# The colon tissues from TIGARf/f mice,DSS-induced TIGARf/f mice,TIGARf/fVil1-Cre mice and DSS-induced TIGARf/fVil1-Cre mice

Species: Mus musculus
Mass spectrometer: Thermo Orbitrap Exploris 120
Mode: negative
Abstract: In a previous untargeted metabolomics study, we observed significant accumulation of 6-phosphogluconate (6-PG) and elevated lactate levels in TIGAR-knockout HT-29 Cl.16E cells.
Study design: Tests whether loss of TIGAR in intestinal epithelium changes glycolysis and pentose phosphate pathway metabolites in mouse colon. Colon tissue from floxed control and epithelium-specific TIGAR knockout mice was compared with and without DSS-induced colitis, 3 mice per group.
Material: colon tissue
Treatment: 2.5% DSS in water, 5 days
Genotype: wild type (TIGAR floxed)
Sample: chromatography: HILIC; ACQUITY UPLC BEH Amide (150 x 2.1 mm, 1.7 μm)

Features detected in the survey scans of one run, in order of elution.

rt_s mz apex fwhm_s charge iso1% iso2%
345 221.9845 1.8e5 2 - - -
346 304.0709 3.6e5 2 - - -
346 185.0221 1.0e6 2 - - -
346 126.0196 7.6e5 4 - - -
346 580.9714 3.3e5 1 - - -
346 82.0298 3.1e5 4 - - -
346 364.0913 2.7e5 4 - - -
346 684.0031 1.6e5 3 - - -
346 596.9452 1.6e5 3 - - -
346 831.0009 1.6e5 1 - - -
346 145.0143 3.0e5 3 - - -
346 93.0207 2.6e5 43 - - -
346 261.9786 1.4e5 3 - - -
346 811.0146 1.3e5 3 - - -
346 574.9628 1.3e5 3 - - -
346 537.0073 6.1e5 3 1 12 27
346 278.9814 3.5e5 2 - - -
346 281.9967 2.4e5 3 - - -
346 80.9652 2.3e5 2 - - -
346 662.0220 1.9e5 2 - - -
346 912.0505 1.7e5 2 - - -
346 648.0444 1.3e5 2 - - -
347 521.0331 1.0e6 3 1 15 21
347 874.0950 9.1e5 1 1 33 40
347 125.0043 7.1e5 3 - - -
347 896.0768 4.2e5 2 1 30 35
347 999.1089 3.9e5 2 1 54 42
347 787.0365 3.6e5 2 - - -
347 134.8948 3.0e5 2 - - -
347 106.9809 2.4e5 3 - - -
347 411.9933 2.4e5 2 - - -
347 137.9867 2.1e5 2 - - -
347 205.9221 1.4e5 2 - - -
347 194.9057 1.3e5 2 - - -
347 771.0626 7.3e5 2 1 20 25
347 396.0182 5.7e5 3 - - -
347 646.0478 4.2e5 2 - - -
347 122.9759 3.9e5 2 - - -
347 165.0194 3.2e5 2 - - -
347 81.9531 2.6e5 2 - - -
347 121.0296 2.6e5 3 - - -
347 809.0177 2.4e5 3 - - -
347 116.0353 5.6e5 2 - - -
347 1021.0913 2.7e5 2 1 47 -
347 116.9285 2.3e5 15 - - -
347 934.0332 1.7e5 2 - - -
348 211.0013 5.1e5 2 - - -
348 543.0152 4.9e5 3 - - -
348 558.9892 4.6e5 3 - - -
348 74.0248 3.3e5 2 - - -
348 203.0872 2.5e5 3 - - -
348 793.0443 2.1e5 3 - - -
348 387.1073 2.1e5 4 - - -
348 918.0589 1.7e5 2 - - -
348 668.0299 1.7e5 3 - - -
348 114.0561 9.9e5 1 - - -
348 418.0000 5.8e5 2 - - -
348 580.9714 3.1e5 1 - - -
348 433.9742 3.0e5 3 - - -
348 564.9970 2.6e5 2 - - -
348 217.0831 1.8e5 1 - - -
348 815.0262 1.3e5 3 - - -
348 705.9852 1.3e5 2 - - -
348 515.9769 1.8e5 1 - - -
348 460.1423 1.6e5 3 - - -
348 435.0094 1.3e5 1 - - -
348 293.0426 1.3e5 1 - - -
348 206.0105 1.1e6 5 - - -
348 112.9856 7.3e5 2 - - -
348 224.9589 2.2e5 2 - - -
348 396.2176 2.1e5 24 - - -
348 231.0234 1.7e5 1 - - -
348 398.1232 1.5e5 5 - - -
349 370.0161 1.6e5 2 - - -
349 229.0079 1.3e5 3 - - -
349 409.3107 1.1e6 14 1 32 6
349 114.0561 9.6e5 2 - - -
349 341.0832 8.1e5 3 1 11 -
349 96.0203 5.7e5 2 - - -
349 278.0881 5.1e5 3 1 13 -
349 314.0649 2.3e5 3 - - -
349 260.0776 1.3e5 4 - - -
349 83.0251 2.9e5 10 - - -
349 158.9391 2.6e5 14 - - -
349 325.0890 1.8e5 4 - - -
349 267.0096 1.4e5 2 - - -
350 119.0172 3.5e5 2 - - -
350 204.0778 2.2e5 7 - - -
350 221.0307 1.8e5 7 - - -
350 210.0384 5.0e5 2 1 8 -
351 116.9725 1.7e5 3 - - -
352 162.9399 1.7e5 12 - - -
352 143.9915 6.6e5 4 - - -
352 87.0087 3.3e5 1 - - -
352 119.9470 1.6e5 5 - - -
352 75.0088 1.4e5 4 - - -
353 119.9761 2.6e5 4 - - -
353 127.0013 2.0e5 5 - - -
353 154.9474 2.0e5 13 - - -
353 85.0043 1.1e6 2 - - -
353 103.0401 1.3e5 3 - - -
353 89.0244 8.4e5 1 - - -
354 319.0946 6.7e5 2 1 12 4
354 322.0691 5.0e5 2 1 10 4
354 87.0088 3.7e5 3 - - -
354 112.9856 5.7e5 4 - - -
355 167.8776 2.1e5 15 - - -
355 119.9470 1.7e5 2 - - -
356 112.9856 4.9e5 5 - - -
356 132.0302 2.3e5 2 - - -
356 119.9470 1.8e5 4 - - -
356 141.0102 1.3e5 3 - - -
357 360.0710 1.4e5 2 1 13 -
358 116.9725 2.2e5 7 - - -
358 181.0289 3.4e5 2 1 8 -
358 232.9247 1.4e5 13 - - -
358 83.0250 2.1e5 1 - - -
359 127.0012 2.2e5 2 - - -
359 495.1699 5.2e5 3 1 18 9
359 87.0087 3.5e5 2 - - -
360 119.9470 1.7e5 2 - - -
360 72.9931 1.4e5 10 - - -
360 112.9857 4.1e5 2 - - -
360 116.9724 2.2e5 2 - - -
361 87.0087 5.8e5 1 - - -
361 172.9579 2.1e5 13 - - -
361 83.0251 2.3e5 3 - - -
361 672.9708 1.6e5 7 - - -
361 89.0244 7.3e5 10 - - -
361 498.3546 4.7e5 1 1 25 -
361 470.3235 2.5e5 1 - - -
361 432.1741 2.5e5 1 - - -
361 442.2916 1.4e5 1 - - -
362 235.9736 3.6e5 2 - - -
362 918.9803 1.5e5 1 - - -
362 75.0088 1.5e5 6 - - -
362 73.0295 1.4e5 9 - - -
362 495.3802 1.4e5 1 - - -
362 485.0026 9.9e5 7 - - -
362 87.0087 7.0e5 2 - - -
362 410.9871 4.5e5 1 - - -
362 320.9973 3.4e5 2 - - -
362 690.9926 2.1e5 1 - - -
362 266.0816 1.8e5 1 - - -
362 119.0170 1.0e6 7 - - -
362 813.0149 6.0e5 6 - - -
362 463.0122 4.9e5 7 - - -
362 895.0178 4.4e5 6 - - -
362 127.9966 3.9e5 4 - - -
362 932.5288 3.3e5 1 - - -
362 76.2560 3.0e5 1 - - -
362 96.7569 2.1e5 1 - - -
363 1043.5517 1.1e6 3 2 151 -
363 203.0818 7.3e5 3 - - -
363 362.9807 6.2e5 4 - - -
363 82.0036 3.8e5 1 - - -
363 990.0228 3.2e5 1 - - -
363 99.0063 3.0e5 5 - - -
363 783.0253 7.3e5 3 - - -
363 79.5607 5.7e5 3 - - -
363 620.0229 4.1e5 4 - - -
363 93.0207 3.2e5 18 - - -
363 137.7594 2.6e5 1 - - -
363 973.0269 1.1e6 3 - - -
363 88.5609 1.1e6 3 - - -
363 838.0418 1.0e6 2 - - -
363 70.4492 7.7e5 3 - - -
363 850.0215 7.3e5 3 - - -
363 370.0102 5.1e5 3 - - -
363 545.0144 4.6e5 4 - - -
363 201.0710 4.4e5 4 - - -
363 718.0114 4.2e5 7 - - -
363 106.7838 4.1e5 3 - - -
363 96.7573 4.1e5 2 - - -
363 288.0079 4.1e5 3 - - -
363 76.2563 4.0e5 3 - - -
363 949.0195 3.9e5 2 - - -
363 196.9944 3.7e5 4 - - -
363 117.2584 3.0e5 2 - - -
363 88.6723 2.7e5 2 - - -
364 891.0253 8.9e5 4 2 62 -
364 1014.0291 6.9e5 3 2 75 -
364 97.6724 6.4e5 3 - - -
364 1031.0245 4.8e5 2 - - -
364 607.4723 4.5e5 3 - - -
364 444.9842 4.0e5 5 - - -
364 173.0567 7.5e5 3 - - -
364 879.5467 6.8e5 2 - - -
364 932.0262 6.6e5 3 - - -
364 636.0104 4.4e5 7 - - -
364 306.0157 4.1e5 3 - - -
364 203.0741 3.2e5 3 - - -
364 509.0216 6.8e5 6 - - -
364 973.5296 5.6e5 3 - - -
364 908.0198 3.7e5 2 - - -
364 456.0153 3.5e5 3 - - -
364 263.0126 3.1e5 4 - - -
364 116.9725 5.6e5 8 - - -
364 242.0435 5.6e5 2 - - -
364 627.0182 4.3e5 3 - - -
